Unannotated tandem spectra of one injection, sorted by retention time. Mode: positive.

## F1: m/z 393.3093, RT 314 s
143.824; 5 / 149.025; 23
209.130; 5 / 213.057; 7
217.117; 6 / 221.120; 5
244.912; 5 / 251.054; 6
255.180; 7 / 263.163; 5
268.260; 10 / 269.268; 7
275.327; 5 / 302.157; 7
307.170; 10 / 318.681; 8
329.927; 6 / 331.871; 7
335.299; 12 / 336.163; 6
337.280; 5 / 338.729; 6
349.323; 9 / 350.160; 5
354.250; 9 / 355.288; 7
357.223; 8 / 377.232; 7
385.959; 7 / 390.721; 8
391.090; 6 / 391.118; 8
391.236; 6 / 391.291; 7
393.310; 100

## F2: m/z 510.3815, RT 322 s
93.957; 23 / 109.103; 20
143.085; 17 / 144.103; 24
174.085; 21 / 190.138; 15
203.073; 17 / 248.067; 14
251.054; 21 / 289.252; 18
308.269; 18 / 347.373; 20
394.036; 18 / 421.149; 20
433.018; 15 / 449.025; 14
452.489; 23 / 454.121; 14
459.727; 20 / 466.658; 23
503.304; 25 / 507.280; 17
507.306; 34 / 507.505; 17
508.288; 20 / 508.334; 17
508.411; 24 / 508.608; 19
510.376; 100

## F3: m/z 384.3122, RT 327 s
121.102; 23 / 141.090; 21
171.101; 25 / 175.941; 27
197.989; 23 / 199.103; 21
215.142; 8 / 241.213; 23
246.903; 28 / 262.941; 20
269.248; 6 / 275.089; 27
278.715; 14 / 289.947; 20
291.195; 26 / 293.247; 27
296.198; 14 / 309.080; 24
317.180; 15 / 325.962; 19
339.081; 7 / 339.231; 18
342.244; 20 / 343.113; 25
343.150; 16 / 347.176; 26
365.223; 15 / 366.243; 25
382.242; 17 / 382.296; 86
382.329; 24 / 384.310; 100

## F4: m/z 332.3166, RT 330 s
91.124; 9 / 94.901; 17
105.034; 7 / 106.978; 9
114.962; 12 / 134.034; 10
149.060; 45 / 149.147; 5
150.060; 8 / 170.202; 8
186.123; 12 / 200.946; 5
205.956; 7 / 212.958; 6
247.125; 13 / 253.038; 12
266.285; 9 / 267.084; 10
271.208; 12 / 278.274; 13
281.059; 11 / 286.160; 11
286.288; 16 / 288.900; 14
293.090; 11 / 296.293; 11
297.299; 21 / 311.383; 9
314.308; 10 / 315.170; 8
315.318; 12 / 317.279; 10
330.332; 8 / 332.318; 100

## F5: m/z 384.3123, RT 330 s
125.097; 8 / 126.080; 8
145.101; 6 / 147.078; 6
149.132; 5 / 181.048; 6
193.121; 8 / 199.055; 5
215.133; 8 / 233.195; 5
235.810; 5 / 242.181; 7
261.185; 8 / 268.045; 4
271.191; 8 / 280.056; 8
285.158; 6 / 289.168; 9
291.202; 7 / 309.017; 11
322.275; 6 / 324.749; 6
325.244; 8 / 343.172; 7
350.302; 7 / 351.241; 8
359.302; 6 / 363.760; 8
365.223; 12 / 366.243; 3
369.242; 7 / 373.192; 10
382.292; 21 / 384.312; 100

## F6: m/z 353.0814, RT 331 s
99.043; 47 / 107.071; 36
111.984; 34 / 126.105; 47
147.982; 61 / 156.976; 42
166.058; 48 / 187.014; 53
204.810; 34 / 212.102; 56
219.177; 56 / 221.087; 40
239.042; 69 / 249.052; 42
253.206; 57 / 267.031; 56
276.097; 52 / 284.016; 42
285.040; 30 / 290.282; 40
291.980; 47 / 293.056; 47
295.141; 58 / 299.203; 53
308.849; 90 / 310.089; 32
311.106; 13 / 327.164; 38
331.320; 49 / 333.159; 69
350.160; 25 / 351.217; 100
351.252; 47 / 351.286; 84

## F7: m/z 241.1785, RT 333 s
111.080; 26 / 133.101; 13
162.124; 21 / 169.105; 28
181.094; 35 / 187.121; 38
199.066; 42 / 199.122; 26
205.155; 25 / 241.177; 100

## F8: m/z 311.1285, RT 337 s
92.059; 85 / 114.066; 78
142.939; 100 / 211.138; 67
223.140; 63 / 243.040; 55
272.882; 58 / 291.892; 54
293.202; 39 / 294.212; 63
295.196; 54 / 308.664; 46
309.130; 63 / 309.171; 58

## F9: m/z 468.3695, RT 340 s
125.097; 9 / 136.925; 15
155.107; 10 / 163.967; 8
187.061; 9 / 199.170; 10
200.183; 10 / 221.085; 7
233.068; 6 / 256.163; 11
279.108; 8 / 289.246; 7
291.199; 9 / 299.186; 7
308.273; 11 / 311.119; 8
324.276; 8 / 325.352; 7
343.132; 7 / 346.098; 11
353.135; 9 / 383.072; 8
397.171; 12 / 403.135; 10
408.121; 7 / 409.292; 7
425.210; 11 / 428.158; 9
429.167; 9 / 435.270; 7
437.232; 9 / 447.184; 11
451.254; 9 / 466.348; 8
468.367; 100

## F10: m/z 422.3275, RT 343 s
95.085; 6 / 163.122; 6
203.147; 6 / 209.156; 5
218.194; 5 / 221.088; 4
222.974; 5 / 243.220; 5
282.212; 4 / 287.207; 4
291.076; 5 / 295.203; 4
305.077; 4 / 306.285; 4
311.103; 6 / 311.197; 4
313.388; 6 / 320.295; 14
321.304; 5 / 337.112; 4
361.241; 5 / 363.268; 4
365.192; 5 / 387.098; 6
403.246; 4 / 404.751; 5
405.087; 4 / 405.279; 6
406.229; 4 / 419.272; 5
420.210; 5 / 420.274; 5
420.320; 6 / 422.328; 100

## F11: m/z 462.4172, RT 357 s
88.079; 13 / 91.057; 8
121.104; 8 / 133.091; 11
168.015; 9 / 196.938; 7
227.207; 8 / 231.178; 8
252.165; 13 / 264.845; 13
267.051; 12 / 278.954; 8
290.954; 8 / 295.216; 9
309.994; 7 / 312.332; 7
331.171; 8 / 339.154; 10
351.121; 8 / 353.138; 12
356.369; 8 / 371.166; 8
378.202; 8 / 379.089; 8
383.289; 10 / 387.148; 9
393.183; 10 / 401.202; 8
424.160; 8 / 425.173; 8
429.385; 8 / 441.340; 7
442.201; 9 / 449.129; 10
459.313; 9 / 462.414; 100

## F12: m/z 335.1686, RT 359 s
133.093; 32 / 140.110; 36
147.044; 32 / 151.046; 35
245.170; 25 / 253.212; 100
254.220; 26 / 259.120; 56
259.277; 15 / 273.806; 40
277.156; 46 / 281.109; 39
296.088; 14 / 297.182; 28
333.133; 18 / 333.311; 29

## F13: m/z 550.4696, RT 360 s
109.098; 10 / 123.079; 9
146.122; 8 / 170.186; 7
226.979; 12 / 227.120; 8
227.928; 12 / 228.138; 7
234.177; 13 / 243.164; 10
285.144; 8 / 308.940; 9
310.319; 9 / 312.332; 9
321.044; 8 / 328.966; 9
357.373; 7 / 361.739; 9
400.369; 7 / 409.178; 9
443.177; 8 / 456.192; 9
494.347; 7 / 498.817; 11
511.043; 7 / 525.979; 7
545.630; 8 / 547.272; 8
547.360; 16 / 548.316; 25
548.414; 9 / 548.661; 7
550.466; 100

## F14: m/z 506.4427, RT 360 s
109.065; 7 / 163.058; 10
175.118; 6 / 199.094; 8
213.202; 10 / 243.114; 6
251.199; 8 / 261.139; 9
268.298; 9 / 269.300; 6
273.250; 8 / 291.205; 7
294.321; 8 / 296.290; 6
297.302; 6 / 307.225; 8
312.332; 13 / 313.310; 8
318.794; 7 / 356.358; 6
358.352; 7 / 369.284; 7
437.260; 9 / 445.174; 8
445.211; 8 / 445.396; 6
460.999; 7 / 486.331; 9
491.219; 7 / 491.340; 7
494.767; 9 / 504.295; 6
504.429; 7 / 504.799; 10
506.440; 100

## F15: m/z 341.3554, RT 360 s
135.087; 14 / 145.048; 15
151.110; 19 / 169.131; 17
196.112; 20 / 197.044; 11
211.120; 22 / 242.228; 2
296.292; 36 / 297.293; 13
301.078; 16 / 305.247; 14
308.297; 18 / 309.293; 12
309.871; 19 / 322.307; 17
337.678; 9 / 338.652; 11
339.172; 11 / 339.348; 16
341.353; 100

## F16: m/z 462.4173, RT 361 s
102.090; 14 / 109.103; 14
133.089; 21 / 143.085; 14
150.101; 12 / 154.077; 14
171.099; 10 / 183.207; 12
188.105; 12 / 201.031; 10
238.956; 13 / 293.178; 12
296.222; 13 / 312.328; 15
313.342; 18 / 337.127; 9
350.250; 13 / 356.170; 9
356.351; 9 / 359.027; 10
363.209; 13 / 365.143; 12
380.342; 11 / 401.274; 14
414.481; 11 / 418.254; 14
425.221; 10 / 439.160; 14
440.759; 13 / 447.314; 13
459.258; 13 / 460.278; 12
460.410; 11 / 462.413; 100

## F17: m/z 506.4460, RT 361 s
90.947; 10 / 108.965; 13
132.108; 10 / 133.089; 9
136.120; 7 / 171.104; 9
194.091; 8 / 198.898; 8
200.867; 7 / 227.201; 8
252.026; 7 / 271.801; 9
281.016; 8 / 289.178; 8
309.126; 7 / 312.336; 7
313.349; 8 / 344.135; 10
352.133; 8 / 365.154; 9
367.138; 8 / 395.150; 7
413.222; 8 / 429.183; 7
449.798; 12 / 456.366; 11
463.151; 7 / 465.806; 7
467.819; 8 / 469.193; 7
484.292; 11 / 485.292; 11
502.768; 7 / 503.616; 10
504.273; 7 / 506.442; 100

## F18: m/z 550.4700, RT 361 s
117.963; 10 / 132.035; 10
140.136; 15 / 151.970; 17
158.902; 11 / 169.085; 13
176.183; 13 / 177.133; 15
208.081; 15 / 209.081; 11
213.179; 14 / 268.299; 13
283.289; 17 / 304.146; 17
347.213; 13 / 356.351; 12
375.313; 11 / 385.244; 13
400.382; 14 / 422.137; 14
433.266; 12 / 467.152; 15
479.330; 15 / 492.380; 13
505.315; 15 / 518.073; 10
520.808; 12 / 547.349; 13
548.327; 14 / 548.373; 18
550.468; 100

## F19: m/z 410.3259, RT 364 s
95.925; 4 / 97.026; 6
114.091; 5 / 132.103; 16
133.107; 5 / 161.054; 5
177.088; 5 / 202.005; 6
258.157; 7 / 265.101; 7
265.188; 4 / 281.249; 5
295.018; 5 / 308.779; 5
332.291; 4 / 333.134; 4
350.305; 6 / 353.277; 5
354.891; 4 / 364.158; 5
366.745; 5 / 369.166; 4
371.170; 8 / 375.243; 5
376.312; 5 / 391.346; 4
394.312; 5 / 395.340; 4
402.160; 4 / 405.367; 5
407.172; 4 / 408.096; 4
408.238; 7 / 410.324; 100

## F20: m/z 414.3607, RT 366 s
99.047; 12 / 107.085; 13
111.084; 16 / 125.099; 10
207.932; 11 / 243.120; 9
251.227; 11 / 267.097; 14
269.248; 11 / 281.253; 26
290.998; 10 / 295.265; 22
296.277; 14 / 325.269; 16
329.374; 9 / 353.272; 8
353.325; 18 / 357.148; 10
358.156; 10 / 359.219; 9
366.715; 9 / 369.651; 11
370.911; 8 / 373.126; 9
374.288; 10 / 392.181; 12
394.387; 13 / 399.311; 12
404.162; 9 / 411.218; 8
411.872; 12 / 412.078; 10
412.167; 11 / 412.339; 99
412.462; 11 / 414.357; 100

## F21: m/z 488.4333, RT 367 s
135.050; 20 / 135.129; 8
166.170; 13 / 173.099; 13
177.950; 10 / 186.055; 17
227.198; 9 / 250.033; 15
256.982; 10 / 283.235; 16
297.261; 10 / 303.088; 15
304.736; 8 / 320.346; 16
327.228; 11 / 348.290; 12
354.149; 10 / 364.964; 11
365.148; 12 / 378.946; 9
408.140; 13 / 424.180; 9
425.230; 13 / 427.202; 8
428.248; 11 / 431.272; 9
437.377; 10 / 443.827; 12
448.110; 10 / 452.282; 14
467.117; 16 / 467.147; 10
469.348; 13 / 486.362; 11
486.415; 10 / 488.431; 100

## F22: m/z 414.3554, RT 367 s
137.132; 6 / 142.023; 6
165.166; 9 / 221.144; 12
227.057; 10 / 231.990; 14
235.110; 9 / 244.999; 12
274.027; 7 / 295.265; 23
296.265; 9 / 297.161; 8
308.286; 13 / 310.313; 11
346.702; 8 / 352.215; 20
353.263; 7 / 355.112; 9
357.152; 17 / 358.149; 4
369.166; 13 / 371.172; 8
373.119; 9 / 397.198; 8
397.290; 14 / 399.240; 12
412.342; 75 / 412.389; 10
414.357; 100

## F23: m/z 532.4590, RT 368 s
102.092; 10 / 114.087; 14
132.105; 11 / 146.120; 12
197.100; 10 / 208.084; 11
263.254; 10 / 294.310; 10
314.912; 10 / 323.230; 13
327.246; 13 / 335.185; 11
337.240; 13 / 338.339; 14
339.345; 12 / 347.154; 12
351.136; 14 / 365.161; 11
371.233; 12 / 385.142; 14
387.160; 10 / 389.215; 11
393.202; 10 / 402.363; 13
425.337; 10 / 441.189; 10
443.169; 11 / 447.242; 13
453.293; 12 / 460.248; 10
471.212; 11 / 481.205; 10
491.228; 13 / 529.560; 12
530.719; 14 / 532.455; 100

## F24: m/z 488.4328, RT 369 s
139.078; 11 / 184.941; 11
188.140; 9 / 193.152; 9
201.160; 8 / 223.143; 8
259.079; 11 / 287.258; 11
291.959; 8 / 301.192; 9
302.208; 11 / 333.199; 10
338.335; 9 / 356.283; 11
365.148; 11 / 366.284; 9
367.103; 8 / 370.141; 13
371.160; 8 / 371.244; 9
382.374; 8 / 409.158; 8
412.057; 10 / 424.176; 10
427.305; 9 / 428.293; 12
445.253; 10 / 450.784; 10
455.372; 9 / 467.224; 9
486.300; 10 / 488.429; 100

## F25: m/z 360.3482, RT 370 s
102.101; 20 / 105.904; 10
116.004; 18 / 137.093; 14
146.006; 18 / 147.110; 15
171.104; 14 / 237.990; 19
251.079; 12 / 263.156; 15
283.265; 10 / 299.168; 10
299.216; 15 / 301.126; 8
303.989; 4 / 309.272; 14
326.030; 15 / 342.331; 48
343.340; 12 / 344.337; 12
350.208; 15 / 358.326; 26
358.367; 10 / 360.347; 100

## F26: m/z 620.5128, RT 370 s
93.066; 31 / 113.849; 23
121.025; 23 / 141.087; 23
149.023; 53 / 150.026; 30
161.102; 22 / 203.147; 22
207.066; 22 / 221.149; 25
263.234; 37 / 313.064; 29
322.364; 33 / 323.169; 26
333.144; 26 / 346.723; 31
380.209; 28 / 382.378; 29
385.090; 44 / 386.101; 22
426.392; 23 / 430.392; 35
447.300; 23 / 470.409; 22
569.321; 21 / 577.132; 100
578.131; 47 / 581.417; 27
583.829; 26 / 601.395; 23
604.533; 31 / 617.388; 25
617.727; 35 / 618.039; 25
620.506; 30

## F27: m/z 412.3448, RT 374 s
132.096; 7 / 144.103; 8
148.069; 10 / 168.916; 8
209.158; 7 / 227.204; 6
245.282; 8 / 246.880; 9
253.953; 6 / 255.303; 8
256.204; 6 / 269.241; 6
278.967; 8 / 281.255; 8
282.067; 5 / 295.260; 6
307.350; 5 / 309.276; 7
310.311; 6 / 310.337; 9
311.330; 6 / 313.011; 6
314.918; 7 / 322.232; 7
323.158; 5 / 325.161; 7
353.265; 14 / 354.275; 8
354.347; 5 / 361.989; 5
371.162; 7 / 393.158; 6
402.239; 6 / 409.375; 5
410.382; 6 / 412.342; 100

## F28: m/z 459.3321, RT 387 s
97.014; 5 / 121.109; 5
127.079; 6 / 132.106; 6
177.822; 5 / 179.178; 6
181.088; 5 / 197.113; 6
227.196; 5 / 253.107; 5
284.029; 4 / 294.317; 6
300.854; 4 / 311.274; 6
333.133; 6 / 339.146; 4
364.994; 5 / 366.208; 5
370.160; 6 / 371.165; 5
388.257; 4 / 399.263; 4
406.184; 6 / 415.166; 5
418.192; 4 / 424.750; 5
431.751; 4 / 436.204; 5
440.199; 5 / 441.319; 5
447.713; 6 / 456.234; 4
456.268; 5 / 456.396; 4
457.301; 4 / 459.329; 100

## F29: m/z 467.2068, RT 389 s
119.024; 4 / 141.871; 4
144.082; 6 / 147.131; 5
205.194; 5 / 227.197; 4
240.166; 4 / 242.947; 4
283.175; 4 / 313.233; 3
323.012; 4 / 355.081; 10
356.068; 3 / 371.252; 6
385.302; 6 / 385.373; 6
407.184; 3 / 407.268; 4
409.146; 5 / 409.254; 3
420.507; 4 / 421.213; 4
425.218; 3 / 438.359; 4
443.185; 3 / 444.242; 3
447.747; 5 / 449.268; 5
451.356; 7 / 452.357; 4
464.267; 3 / 464.793; 5
467.205; 100

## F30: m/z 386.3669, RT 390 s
97.098; 8 / 149.096; 9
163.037; 8 / 165.141; 12
190.995; 9 / 193.972; 8
222.003; 7 / 241.813; 12
251.091; 7 / 255.761; 15
271.234; 10 / 284.261; 8
297.282; 19 / 298.273; 10
298.360; 6 / 309.136; 14
311.299; 10 / 320.117; 8
321.187; 10 / 324.326; 31
325.100; 9 / 325.319; 11
330.190; 13 / 349.319; 13
355.055; 8 / 361.724; 11
364.154; 7 / 364.701; 7
369.238; 10 / 379.977; 10
384.196; 9 / 384.341; 21
384.420; 7 / 384.845; 6
386.364; 100

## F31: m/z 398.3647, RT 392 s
97.102; 4 / 107.083; 4
107.917; 3 / 113.060; 3
121.102; 3 / 134.108; 3
176.202; 4 / 185.101; 3
193.083; 3 / 207.103; 4
213.057; 4 / 223.137; 3
231.160; 4 / 262.160; 3
263.130; 5 / 263.147; 4
280.219; 4 / 283.259; 8
286.985; 3 / 289.262; 4
297.288; 3 / 303.240; 4
309.278; 40 / 310.276; 11
310.310; 5 / 319.207; 3
319.287; 3 / 346.772; 3
365.394; 3 / 367.382; 3
369.135; 5 / 370.180; 3
377.862; 3 / 379.306; 3
380.703; 3 / 398.363; 100

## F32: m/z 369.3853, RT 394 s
159.025; 5 / 165.038; 3
187.028; 4 / 203.039; 4
209.119; 8 / 222.145; 3
228.129; 7 / 233.061; 5
243.031; 6 / 249.228; 5
251.215; 6 / 259.201; 4
262.928; 5 / 268.269; 4
277.007; 6 / 283.259; 5
310.811; 4 / 310.979; 6
324.328; 5 / 325.325; 3
327.196; 4 / 328.198; 6
340.196; 7 / 343.353; 5
353.313; 6 / 360.065; 4
367.153; 4 / 367.191; 3
367.239; 5 / 367.314; 5
367.365; 5 / 367.405; 5
369.383; 100

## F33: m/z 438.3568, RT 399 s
86.068; 9 / 92.087; 9
94.903; 8 / 132.100; 12
133.089; 10 / 137.167; 11
147.122; 11 / 186.087; 9
188.099; 10 / 212.203; 10
220.842; 11 / 254.137; 10
255.147; 8 / 260.140; 9
267.165; 10 / 272.201; 12
288.143; 9 / 292.143; 9
293.178; 14 / 304.191; 9
309.181; 10 / 333.177; 9
348.720; 9 / 351.696; 9
355.982; 9 / 377.258; 9
378.973; 8 / 379.697; 8
389.372; 11 / 420.272; 9
422.366; 9 / 423.315; 8
427.070; 11 / 435.244; 8
435.788; 9 / 438.355; 100

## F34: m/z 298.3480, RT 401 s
98.109; 11 / 114.097; 5
127.065; 4 / 145.125; 6
161.134; 9 / 163.149; 4
169.123; 9 / 209.032; 9
212.174; 4 / 213.164; 4
235.092; 3 / 243.099; 6
249.096; 5 / 250.234; 6
251.251; 10 / 258.250; 4
273.023; 1 / 279.124; 6
282.244; 8 / 298.348; 100

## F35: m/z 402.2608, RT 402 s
133.084; 8 / 133.105; 7
137.095; 7 / 157.076; 7
199.119; 6 / 221.043; 7
226.230; 7 / 236.972; 7
257.247; 7 / 258.020; 7
271.139; 6 / 273.007; 10
282.774; 7 / 283.264; 8
300.022; 7 / 301.285; 6
307.169; 8 / 315.127; 6
315.163; 7 / 318.198; 13
331.218; 7 / 340.357; 6
341.362; 6 / 363.274; 7
381.320; 7 / 381.729; 9
385.158; 6 / 391.275; 7
391.759; 8 / 393.210; 7
399.246; 8 / 399.307; 7
399.355; 12 / 399.753; 9
400.316; 14 / 402.261; 100

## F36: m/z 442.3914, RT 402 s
79.935; 5 / 99.043; 5
109.100; 5 / 140.141; 5
166.088; 6 / 189.004; 5
227.129; 6 / 234.113; 4
244.989; 5 / 254.150; 7
264.929; 5 / 266.255; 6
280.235; 5 / 289.997; 4
291.259; 4 / 302.070; 4
306.308; 4 / 309.234; 5
309.275; 26 / 310.279; 8
311.292; 4 / 315.183; 6
351.204; 7 / 351.703; 6
355.198; 5 / 385.174; 4
398.202; 5 / 401.170; 4
410.270; 6 / 422.338; 4
426.458; 4 / 435.240; 6
435.651; 5 / 440.320; 6
440.412; 5 / 442.389; 100

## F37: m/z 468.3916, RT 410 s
119.085; 20 / 141.961; 18
177.107; 27 / 195.121; 20
199.026; 17 / 214.229; 21
215.939; 21 / 223.892; 23
225.145; 20 / 230.217; 21
239.870; 22 / 240.160; 26
257.251; 34 / 279.087; 17
283.178; 78 / 301.275; 18
331.689; 20 / 333.893; 27
358.193; 20 / 393.316; 23
407.333; 28 / 413.274; 18
426.211; 18 / 428.214; 25
451.365; 100 / 452.367; 33
453.128; 18 / 453.372; 23
455.336; 17 / 462.063; 25
465.367; 18 / 466.274; 20
466.348; 24 / 466.376; 19
466.407; 19 / 468.397; 34

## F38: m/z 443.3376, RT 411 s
122.094; 3 / 125.099; 5
135.115; 4 / 149.134; 4
165.092; 4 / 173.085; 4
188.107; 5 / 209.138; 3
240.959; 3 / 281.079; 4
293.318; 3 / 309.279; 4
311.302; 4 / 315.237; 3
316.181; 4 / 318.169; 3
323.298; 4 / 331.388; 4
340.133; 4 / 346.749; 3
351.699; 4 / 352.211; 4
361.194; 3 / 363.809; 4
366.855; 4 / 382.347; 3
383.188; 6 / 383.311; 4
385.172; 3 / 387.912; 4
395.736; 3 / 409.258; 4
409.766; 5 / 441.247; 4
441.292; 3 / 443.334; 100

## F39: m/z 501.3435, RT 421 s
87.038; 5 / 162.066; 4
186.082; 5 / 186.900; 5
193.113; 3 / 199.178; 5
233.170; 5 / 276.954; 3
282.201; 4 / 319.723; 3
319.879; 3 / 379.198; 3
386.170; 3 / 391.287; 4
397.171; 4 / 401.753; 5
409.267; 4 / 416.903; 5
417.481; 5 / 419.810; 5
421.349; 5 / 437.656; 4
444.267; 5 / 454.672; 4
456.392; 4 / 459.300; 3
465.274; 3 / 466.872; 3
470.772; 6 / 471.009; 4
485.261; 3 / 498.302; 5
499.367; 9 / 501.341; 100

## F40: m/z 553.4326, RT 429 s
108.039; 33 / 109.111; 56
133.083; 45 / 174.849; 56
197.127; 37 / 197.972; 44
204.041; 34 / 210.112; 38
233.064; 40 / 255.233; 32
266.164; 32 / 267.155; 100
299.254; 54 / 301.136; 33
303.184; 37 / 303.673; 53
307.221; 47 / 310.281; 40
315.289; 51 / 367.191; 36
371.244; 35 / 374.195; 56
395.343; 40 / 434.704; 33
457.472; 54 / 479.059; 33
505.390; 44 / 509.420; 36
509.990; 51 / 538.642; 37
538.816; 34 / 543.197; 63
550.081; 54 / 550.359; 62
551.362; 38 / 551.368; 67

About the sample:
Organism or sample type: Homo sapiens
Mass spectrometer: maXis
Extract: ethanol-water (1:1)
Method: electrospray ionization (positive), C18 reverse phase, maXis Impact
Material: skin swab
Clinical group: healthy
Study: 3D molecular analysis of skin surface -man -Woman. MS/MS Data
